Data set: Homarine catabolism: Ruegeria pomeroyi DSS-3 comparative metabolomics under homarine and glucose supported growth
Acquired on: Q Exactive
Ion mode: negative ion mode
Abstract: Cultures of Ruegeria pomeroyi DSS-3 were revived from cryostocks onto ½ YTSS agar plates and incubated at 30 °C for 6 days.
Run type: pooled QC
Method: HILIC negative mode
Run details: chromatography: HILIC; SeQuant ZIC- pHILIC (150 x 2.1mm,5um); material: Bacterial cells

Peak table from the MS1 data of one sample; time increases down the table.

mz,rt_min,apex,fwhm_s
147.067,5.55,2.3e5,1
131.035,5.55,2.3e5,1
163.062,5.55,2.3e5,1
105.045,5.55,2.2e5,1
130.040,5.55,2.1e5,1
157.051,5.55,2.1e5,1
171.067,5.55,2.1e5,1
122.035,5.55,2.0e5,1
135.066,5.55,1.9e5,1
175.062,5.55,1.9e5,1
159.067,5.55,1.5e5,1
150.066,5.55,1.5e5,1
136.051,5.55,1.3e5,1
146.071,5.55,1.2e5,1
119.024,5.55,1.1e5,2
162.066,5.55,1.0e5,1
108.055,5.55,9.9e4,1
90.008,5.55,9.8e4,2
186.078,5.55,9.8e4,1
172.062,5.55,9.4e4,2
177.077,5.55,8.9e4,1
149.046,5.55,8.5e4,2
138.066,5.55,7.7e4,2
96.055,5.55,7.3e4,1
121.040,5.55,7.2e4,1
144.056,5.55,6.9e4,1
187.062,5.55,6.8e4,1
161.046,5.55,6.6e4,2
162.078,5.55,6.4e4,1
198.078,5.55,5.9e4,2
110.071,5.55,5.8e4,2
82.953,5.55,5.7e4,2
160.062,5.55,5.5e4,2
92.024,5.57,1.2e5,3
61.016,5.60,1.1e5,2
61.017,5.61,1.5e5,2
99.924,5.61,1.2e5,66
140.985,5.61,8.3e4,65
89.023,5.62,7.0e4,13
214.080,5.65,8.3e4,47
61.017,5.66,1.3e5,1
100.984,5.67,5.9e4,10
118.040,5.68,9.1e4,1
110.035,5.68,1.1e5,3
136.050,5.68,8.5e4,3
171.067,5.68,6.4e4,4
122.035,5.68,5.8e4,6
96.984,5.71,1.2e5,113
61.017,5.72,1.0e5,2
61.017,5.73,1.3e5,4
101.059,5.75,8.5e4,15
118.926,5.76,1.1e5,162
65.013,5.76,2.1e5,2
65.997,5.76,9.3e4,2
138.066,5.76,7.8e4,2
111.055,5.76,7.7e4,2
159.067,5.76,7.4e4,1
66.008,5.76,6.3e4,2
85.028,5.77,1.1e5,101
61.017,5.78,1.6e5,1
156.996,5.79,6.6e4,1
133.051,5.80,9.7e4,3
157.051,5.80,6.3e4,2
61.017,5.80,1.6e5,2
91.021,5.81,6.8e4,52
92.024,5.83,1.7e5,7
147.067,5.83,6.2e4,5
61.017,5.83,1.3e5,1
120.056,5.85,1.3e5,17
61.017,5.85,1.3e5,4
102.055,5.85,7.5e4,41
214.081,5.86,7.9e4,3
61.017,5.86,9.0e4,3
239.140,5.88,6.3e4,123
132.056,5.92,2.5e5,4
130.040,5.92,1.0e5,3
131.035,5.92,9.1e4,3
163.062,5.92,7.7e4,4
171.067,5.92,7.2e4,4
186.078,5.92,7.2e4,2
65.997,5.94,8.2e4,6
138.066,5.94,5.7e4,3
61.017,5.97,1.1e5,2
61.017,5.99,1.1e5,1
145.051,5.99,1.6e5,1
121.051,5.99,1.3e5,1
133.051,5.99,1.2e5,1
124.050,5.99,8.8e4,2
159.067,5.99,7.6e4,1
66.009,5.99,6.9e4,1
122.035,5.99,6.7e4,2
157.051,5.99,6.5e4,2
96.055,5.99,6.2e4,1
128.034,6.00,1.1e5,23
134.894,6.00,8.9e4,62
99.924,6.03,1.3e5,111
214.081,6.03,6.9e4,3
61.017,6.03,1.4e5,2
115.075,6.03,1.0e5,70
139.058,6.04,2.9e5,24
